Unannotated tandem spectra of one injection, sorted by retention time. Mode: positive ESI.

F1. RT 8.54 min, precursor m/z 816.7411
main peaks (>25%): 184.0724 185.0754. other peaks (<25%): 798.6885 814.0978 124.9998 758.5649.

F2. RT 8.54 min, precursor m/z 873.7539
main peaks (>25%): 815.6955. other peaks (<25%): 873.7424 184.0717.

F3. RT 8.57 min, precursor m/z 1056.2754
main peaks (>25%): 1056.2731. other peaks (<25%): 371.1004 355.0695 445.1190 429.0873 341.0170 281.0496 519.1379 503.1068 297.0821 266.9981 223.0627 415.0338 593.1558 1052.9053.

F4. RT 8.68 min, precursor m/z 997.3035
main peaks (>25%): 997.3102. other peaks (<25%): 355.0746 371.0964 445.1219 372.1015 446.1201 356.0716 719.5338 937.6522 429.0857 935.6487 875.6462 915.6950 430.1037 837.6801 503.1033 430.0757 838.6674 839.6874 804.6027 281.0563 680.4959 603.5416 341.0243 962.7162 961.6523 341.0082 937.5792.

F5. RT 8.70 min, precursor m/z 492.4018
main peaks (>25%): 102.1273 492.4002. other peaks (<25%): 149.0242 369.0144 391.2954 475.2718 60.0856 167.0339.

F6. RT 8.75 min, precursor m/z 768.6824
main peaks (>25%): 768.6828. other peaks (<25%): 88.1129 184.0733 709.5088 467.3737 579.5453 627.5119 495.4039 282.2753 309.2951 627.5657 89.1157.

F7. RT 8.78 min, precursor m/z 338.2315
main peaks (>25%): 59.0628. other peaks (<25%): 321.3076 60.0836 60.0650 256.2655 279.1590 321.1935 149.0204 83.0846 303.3217 58.8893 102.1276.

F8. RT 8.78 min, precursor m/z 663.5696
main peaks (>25%): 645.6368 607.3892 495.2645 551.3271 663.5613 439.1975. other peaks (<25%): 262.2531 369.3472 263.2557 383.1385 645.5533 627.6278 615.6171 549.4781 280.2577 265.2708 264.2733 533.4689 290.2824 250.2527 644.6304.

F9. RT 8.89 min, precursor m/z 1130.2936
main peaks (>25%): 1130.2922. other peaks (<25%): 371.1005 445.1189 355.0689 429.0856 341.0176 519.1368 281.0505 503.1064 266.9980 297.0826 223.0615 415.0360.

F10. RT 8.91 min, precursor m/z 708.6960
main peaks (>25%): 708.6905. other peaks (<25%): 411.3462 575.4982 435.3445 59.0628 409.3297 632.6330 603.5303 463.3786 491.4100 547.4705 437.3588 519.4386 650.6498 264.2665 263.2391 521.4499 691.5839 706.4420 465.3926 439.3763 706.4006 493.4189 614.6207.

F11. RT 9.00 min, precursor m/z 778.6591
main peaks (>25%): 778.6577 743.6181. other peaks (<25%): 761.6274 473.3273 221.0461 575.5024 549.4876 731.5913 725.6052 577.5107 760.6341 547.4809 491.3437 467.4190 489.3157 88.1123 467.4055 719.5246 237.0384 761.7502 713.5573 479.3167 100.1133 489.3390 743.6686 505.3894 579.5283 184.0765.

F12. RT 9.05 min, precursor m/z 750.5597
main peaks (>25%): 750.5554. other peaks (<25%): 88.1132 709.3806 609.5261.

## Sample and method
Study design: Aedes albopictus were reared under short-day (diapause-inducing) or long-day (diapause-averting) photoperiod. Eggs were snap-frozen 11 days after oviposition. The study compares metabolomic and lipidomic profiles of diapausing and non-diapausing eggs.
Method: QTOF positive mode
Material: pooled human plasma standard
Run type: standard
Dataset: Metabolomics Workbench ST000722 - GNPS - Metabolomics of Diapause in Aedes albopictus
